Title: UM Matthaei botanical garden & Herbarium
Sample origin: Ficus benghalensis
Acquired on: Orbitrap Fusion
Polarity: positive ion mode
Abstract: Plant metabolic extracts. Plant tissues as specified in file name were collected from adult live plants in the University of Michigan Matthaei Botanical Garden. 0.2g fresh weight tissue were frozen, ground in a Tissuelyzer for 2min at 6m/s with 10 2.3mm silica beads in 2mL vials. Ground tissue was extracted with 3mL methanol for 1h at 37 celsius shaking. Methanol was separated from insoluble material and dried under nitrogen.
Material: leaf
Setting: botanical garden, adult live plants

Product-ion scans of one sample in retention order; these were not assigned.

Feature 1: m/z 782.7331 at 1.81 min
peak 597.1506 / 0.04
peak 515.3994 / 0.05
peak 478.8346 / 0.04
peak 445.4535 / 0.03
peak 410.8494 / 0.13
peak 394.8726 / 0.06
peak 342.8626 / 0.12
peak 326.8880 / 0.06
peak 306.3286 / 0.03
peak 290.8483 / 0.06
peak 274.8730 / 1.00
peak 258.8995 / 0.85
peak 242.9256 / 0.11
peak 206.8866 / 0.20
peak 190.9120 / 0.33
peak 159.8267 / 0.03
peak 122.9247 / 0.88
peak 114.9217 / 0.04

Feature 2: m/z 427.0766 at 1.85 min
peak 427.0763 / 0.21
peak 399.0821 / 0.06
peak 351.0615 / 0.08
peak 333.0505 / 0.05
peak 321.0495 / 0.40
peak 291.0387 / 0.23
peak 279.0388 / 0.60
peak 273.0274 / 0.11
peak 265.0231 / 0.13
peak 261.0281 / 1.00
peak 243.0176 / 0.17
peak 237.0283 / 0.09
peak 219.0176 / 0.11
peak 201.0071 / 0.12
peak 189.0070 / 0.09
peak 177.0078 / 0.04
peak 170.9962 / 0.07
peak 158.9967 / 0.04

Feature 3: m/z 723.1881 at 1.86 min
peak 649.3740 / 0.05
peak 606.2701 / 0.05
peak 441.0910 / 1.00
peak 399.0811 / 0.49
peak 381.0741 / 0.70
peak 351.0615 / 0.16
peak 333.0503 / 0.07
peak 321.0489 / 0.28
peak 291.0396 / 0.12
peak 279.0392 / 0.12
peak 261.0275 / 0.48
peak 95.0743 / 0.04
peak 94.9988 / 0.04

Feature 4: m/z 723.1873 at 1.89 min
peak 686.7097 / 0.06
peak 577.5484 / 0.06
peak 545.8373 / 0.07
peak 441.0913 / 1.00
peak 399.0807 / 0.60
peak 381.0739 / 0.52
peak 351.0606 / 0.15
peak 325.0972 / 0.06
peak 321.0493 / 0.45
peak 291.0397 / 0.14
peak 283.3331 / 0.06
peak 279.0396 / 0.20
peak 261.0278 / 0.53
peak 222.8062 / 0.05
peak 195.7649 / 0.05
peak 135.8906 / 0.06
peak 94.9718 / 0.05

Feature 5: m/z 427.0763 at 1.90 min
peak 427.0764 / 0.17
peak 351.0590 / 0.04
peak 333.0504 / 0.04
peak 321.0501 / 0.33
peak 291.0382 / 0.17
peak 279.0387 / 0.63
peak 273.0279 / 0.10
peak 265.0234 / 0.15
peak 261.0282 / 1.00
peak 243.0182 / 0.16
peak 237.0283 / 0.09
peak 231.0177 / 0.05
peak 219.0178 / 0.13
peak 201.0066 / 0.12
peak 189.0074 / 0.13
peak 182.9976 / 0.05
peak 170.9970 / 0.12
peak 158.9967 / 0.05

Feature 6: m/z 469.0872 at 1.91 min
peak 441.0900 / 0.27
peak 423.0803 / 0.55
peak 405.0703 / 1.00
peak 404.1394 / 0.04
peak 387.0616 / 0.07
peak 345.0501 / 0.08
peak 340.7776 / 0.04
peak 313.0444 / 0.07
peak 295.0337 / 0.57
peak 285.0506 / 0.08
peak 277.0234 / 0.28
peak 267.0404 / 0.12
peak 249.0286 / 0.08
peak 231.0193 / 0.08
peak 71.0707 / 0.03
peak 59.0665 / 0.03

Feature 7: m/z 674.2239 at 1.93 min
peak 674.2233 / 0.22
peak 617.1640 / 0.07
peak 465.1174 / 0.07
peak 447.1083 / 0.07
peak 384.1442 / 0.11
peak 327.0860 / 0.12
peak 325.0703 / 0.03
peak 315.0871 / 0.03
peak 313.0704 / 0.10
peak 309.0743 / 0.02
peak 301.0702 / 0.06
peak 297.0760 / 0.02
peak 285.0757 / 0.11
peak 205.0500 / 0.03
peak 165.0547 / 0.19
peak 163.0390 / 0.23
peak 139.0392 / 0.03
peak 70.0658 / 1.00

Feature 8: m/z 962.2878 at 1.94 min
peak 962.2867 / 0.26
peak 615.1516 / 0.05
peak 579.1454 / 0.04
peak 463.1017 / 0.08
peak 445.0907 / 0.04
peak 433.0904 / 0.04
peak 409.0914 / 0.08
peak 384.1440 / 0.26
peak 327.0858 / 0.12
peak 315.0867 / 0.04
peak 301.0711 / 0.06
peak 289.0707 / 0.04
peak 285.0757 / 0.09
peak 205.0498 / 0.04
peak 165.0547 / 0.25
peak 163.0390 / 0.37
peak 135.0442 / 0.04
peak 70.0658 / 1.00

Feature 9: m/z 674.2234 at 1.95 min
peak 674.2224 / 0.23
peak 617.1611 / 0.05
peak 465.1182 / 0.06
peak 447.1062 / 0.06
peak 384.1436 / 0.10
peak 327.0866 / 0.11
peak 325.0691 / 0.03
peak 315.0863 / 0.02
peak 313.0703 / 0.09
peak 309.0770 / 0.02
peak 301.0706 / 0.05
peak 297.0747 / 0.02
peak 285.0756 / 0.11
peak 205.0496 / 0.03
peak 165.0546 / 0.19
peak 163.0390 / 0.25
peak 70.0658 / 1.00

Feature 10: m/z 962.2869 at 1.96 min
peak 962.2885 / 0.28
peak 747.1965 / 0.07
peak 409.0942 / 0.06
peak 384.1442 / 0.24
peak 353.9985 / 0.06
peak 327.0869 / 0.15
peak 301.0710 / 0.06
peak 289.0728 / 0.07
peak 285.0768 / 0.08
peak 267.0424 / 0.06
peak 205.0499 / 0.06
peak 165.0550 / 0.20
peak 163.0387 / 0.32
peak 137.1167 / 0.05
peak 127.0388 / 0.05
peak 70.0658 / 1.00

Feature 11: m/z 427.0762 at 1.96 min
peak 427.0752 / 0.14
peak 351.0582 / 0.06
peak 321.0492 / 0.38
peak 291.0382 / 0.20
peak 287.0544 / 0.05
peak 279.0387 / 0.56
peak 273.0286 / 0.09
peak 265.0227 / 0.17
peak 261.0280 / 1.00
peak 247.0117 / 0.04
peak 243.0182 / 0.17
peak 237.0288 / 0.05
peak 219.0176 / 0.12
peak 205.0020 / 0.04
peak 201.0063 / 0.12
peak 189.0069 / 0.11
peak 177.0076 / 0.04
peak 170.9966 / 0.08

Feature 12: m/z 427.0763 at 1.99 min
peak 427.0734 / 0.22
peak 409.0917 / 0.10
peak 351.0602 / 0.07
peak 321.0488 / 0.38
peak 291.0381 / 0.16
peak 287.0554 / 0.18
peak 279.0386 / 0.62
peak 275.0563 / 0.17
peak 273.0280 / 0.11
peak 265.0247 / 0.17
peak 261.0280 / 1.00
peak 243.0180 / 0.16
peak 233.0454 / 0.07
peak 219.0168 / 0.10
peak 201.0066 / 0.13
peak 189.0073 / 0.08
peak 170.9962 / 0.08
peak 139.0386 / 0.16

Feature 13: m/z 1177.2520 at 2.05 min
peak 1177.2590 / 1.00
peak 1025.2014 / 0.04
peak 1007.2057 / 0.13
peak 889.1969 / 0.27
peak 887.1769 / 0.22
peak 855.1452 / 0.04
peak 737.1513 / 0.04
peak 601.1303 / 0.29
peak 599.3203 / 0.03
peak 599.1162 / 0.52
peak 580.1545 / 0.04
peak 428.1060 / 0.03
peak 410.0916 / 0.04
peak 409.0919 / 0.04
peak 387.3315 / 0.03
peak 311.0526 / 0.08
peak 289.0704 / 0.03
peak 247.0605 / 0.03

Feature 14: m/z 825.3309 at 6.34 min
peak 825.3281 / 1.00
peak 410.1350 / 0.11
peak 365.1194 / 0.10
peak 269.3140 / 0.06
peak 84.1011 / 0.05
